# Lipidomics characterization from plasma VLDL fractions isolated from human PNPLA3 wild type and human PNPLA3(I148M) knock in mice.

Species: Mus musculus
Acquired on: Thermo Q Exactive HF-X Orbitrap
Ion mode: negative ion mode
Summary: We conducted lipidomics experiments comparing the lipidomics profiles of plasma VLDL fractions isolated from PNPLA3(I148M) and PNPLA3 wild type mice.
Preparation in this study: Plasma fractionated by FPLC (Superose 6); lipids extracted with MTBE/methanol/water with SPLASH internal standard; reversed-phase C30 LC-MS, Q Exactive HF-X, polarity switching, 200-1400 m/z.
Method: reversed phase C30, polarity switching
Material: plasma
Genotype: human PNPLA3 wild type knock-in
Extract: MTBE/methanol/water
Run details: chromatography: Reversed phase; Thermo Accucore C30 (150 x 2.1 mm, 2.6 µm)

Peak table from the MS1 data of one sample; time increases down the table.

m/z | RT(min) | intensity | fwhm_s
245.989 | 25.48 | 6.5e4 | 6
288.140 | 25.48 | 6.2e4 | 20
212.911 | 25.49 | 1.7e5 | 14
248.997 | 25.51 | 1.1e5 | 11
303.887 | 25.52 | 8.1e4 | 17
267.068 | 25.52 | 5.9e4 | 5
237.076 | 25.52 | 4.9e4 | 18
498.787 | 25.57 | 1.1e5 | 8
237.931 | 25.57 | 8.8e4 | 23
290.119 | 25.57 | 5.6e4 | 10
249.116 | 25.57 | 5.1e4 | 16
232.931 | 25.58 | 2.5e5 | 7
205.839 | 25.58 | 2.5e5 | 4
222.878 | 25.58 | 1.8e5 | 4
220.877 | 25.58 | 1.4e5 | 5
219.878 | 25.58 | 1.3e5 | 4
216.879 | 25.58 | 1.0e5 | 10
221.879 | 25.58 | 8.3e4 | 8
658.715 | 25.58 | 7.3e4 | 8
365.884 | 25.58 | 6.9e4 | 12
239.903 | 25.58 | 6.9e4 | 8
367.907 | 25.58 | 6.7e4 | 8
356.924 | 25.61 | 4.9e4 | 13
233.125 | 25.63 | 1.1e5 | 39
273.034 | 25.63 | 6.6e4 | 14
224.825 | 25.64 | 7.5e4 | 7
203.060 | 25.66 | 1.1e5 | 34
236.930 | 25.67 | 2.3e5 | 6
539.788 | 25.67 | 1.8e5 | 5
259.936 | 25.67 | 1.5e5 | 19
209.834 | 25.67 | 1.5e5 | 9
219.863 | 25.67 | 1.2e5 | 9
229.937 | 25.67 | 1.2e5 | 27
248.949 | 25.67 | 1.1e5 | 12
275.880 | 25.67 | 7.5e4 | 9
440.889 | 25.73 | 1.2e5 | 31
248.997 | 25.75 | 1.0e5 | 10
502.860 | 25.81 | 8.0e4 | 16
225.897 | 25.82 | 2.5e5 | 4
372.902 | 25.82 | 1.7e5 | 30
215.868 | 25.82 | 1.3e5 | 4
224.825 | 25.84 | 7.0e4 | 6
638.835 | 25.84 | 5.0e4 | 24
248.958 | 25.87 | 2.2e5 | 5
570.847 | 25.87 | 8.2e4 | 22
434.872 | 25.88 | 6.6e4 | 19
544.848 | 25.90 | 5.1e4 | 16
224.828 | 25.99 | 6.5e4 | 30
249.964 | 26.02 | 5.8e4 | 102
248.954 | 26.04 | 1.4e5 | 23
225.897 | 26.05 | 1.4e5 | 4
249.042 | 26.07 | 2.5e5 | 5
508.876 | 26.08 | 7.6e4 | 35
249.006 | 26.10 | 1.1e5 | 32
249.049 | 26.11 | 2.5e5 | 16
248.958 | 26.16 | 2.3e5 | 10
248.937 | 26.16 | 6.3e4 | 8
272.899 | 26.22 | 6.0e4 | 50
303.914 | 26.34 | 1.8e5 | 7
249.041 | 26.34 | 1.4e5 | 8
390.871 | 26.34 | 1.1e5 | 4
273.034 | 26.34 | 7.4e4 | 5
209.927 | 26.34 | 5.8e4 | 5
222.878 | 26.34 | 5.1e4 | 5
248.941 | 26.35 | 8.9e4 | 14
224.826 | 26.35 | 5.4e4 | 7
249.002 | 26.46 | 7.4e4 | 6
248.949 | 26.55 | 6.0e4 | 11
352.854 | 26.58 | 2.5e5 | 6
225.897 | 26.58 | 1.8e5 | 6
202.918 | 26.61 | 1.4e5 | 69
266.910 | 26.66 | 5.6e4 | 61
200.919 | 26.67 | 1.7e5 | 74
248.945 | 26.72 | 9.3e4 | 16
249.041 | 26.78 | 1.2e5 | 9
249.005 | 26.80 | 1.0e5 | 25
248.949 | 26.86 | 7.9e4 | 17
224.831 | 26.87 | 5.3e4 | 5
248.940 | 26.95 | 8.4e4 | 7
372.902 | 26.95 | 5.0e4 | 28
246.853 | 27.01 | 6.9e4 | 16
248.850 | 27.01 | 5.5e4 | 6
248.997 | 27.03 | 7.4e4 | 8
250.981 | 27.04 | 5.7e4 | 17
212.910 | 27.11 | 9.2e4 | 5
236.930 | 27.11 | 9.1e4 | 41
232.932 | 27.11 | 5.4e4 | 46
248.945 | 27.12 | 1.2e5 | 14
249.006 | 27.12 | 1.1e5 | 15
209.926 | 27.12 | 4.9e4 | 19
316.948 | 27.20 | 5.8e4 | 47
248.944 | 27.27 | 1.2e5 | 8
249.041 | 27.32 | 2.0e5 | 6
224.833 | 27.33 | 5.7e4 | 6
248.954 | 27.35 | 1.4e5 | 15
249.008 | 27.38 | 1.1e5 | 14
248.949 | 27.39 | 9.0e4 | 6
224.829 | 27.48 | 7.3e4 | 24
224.803 | 27.53 | 5.7e4 | 77
249.042 | 27.54 | 1.8e5 | 6
224.833 | 27.59 | 7.4e4 | 31
250.981 | 27.62 | 5.1e4 | 30
297.985 | 27.65 | 5.3e4 | 30
249.964 | 27.70 | 5.3e4 | 8
311.169 | 27.77 | 6.5e4 | 131
248.954 | 27.80 | 1.7e5 | 20
236.929 | 27.80 | 6.5e4 | 11
249.050 | 27.82 | 2.1e5 | 7
248.730 | 27.91 | 5.6e4 | 10
248.945 | 27.92 | 1.6e5 | 22
343.995 | 27.94 | 5.0e4 | 23
248.949 | 27.95 | 1.2e5 | 37
249.964 | 27.97 | 5.1e4 | 20
248.941 | 27.98 | 1.5e5 | 20
371.876 | 27.98 | 6.0e4 | 51
248.907 | 28.01 | 1.3e5 | 6
224.830 | 28.06 | 8.6e4 | 37
331.973 | 28.08 | 6.5e4 | 19
514.894 | 28.08 | 5.6e4 | 17
248.932 | 28.11 | 5.5e4 | 6
250.159 | 28.18 | 5.2e4 | 14
249.008 | 28.23 | 1.6e5 | 16
349.873 | 28.24 | 5.0e4 | 49
285.909 | 28.26 | 6.1e4 | 33
253.082 | 28.26 | 4.9e4 | 8
356.888 | 28.29 | 5.2e4 | 11
470.939 | 28.30 | 5.0e4 | 6
248.828 | 28.32 | 4.9e4 | 62
325.184 | 28.33 | 7.9e4 | 17
248.954 | 28.37 | 1.9e5 | 20
248.993 | 28.38 | 2.5e5 | 82
224.803 | 28.40 | 5.8e4 | 29
249.964 | 28.41 | 6.4e4 | 16
343.995 | 28.41 | 5.2e4 | 4
250.981 | 28.46 | 5.0e4 | 24
371.876 | 28.53 | 4.9e4 | 21
514.893 | 28.55 | 5.5e4 | 9
248.897 | 28.56 | 1.8e5 | 5
316.961 | 28.66 | 5.7e4 | 6
304.914 | 28.69 | 5.5e4 | 56
250.981 | 28.69 | 5.3e4 | 17
248.828 | 28.72 | 6.0e4 | 21
225.795 | 28.72 | 5.0e4 | 69
446.906 | 28.78 | 6.6e4 | 8
346.997 | 28.79 | 4.9e4 | 12
249.964 | 28.84 | 5.1e4 | 12
520.913 | 28.91 | 5.1e4 | 4
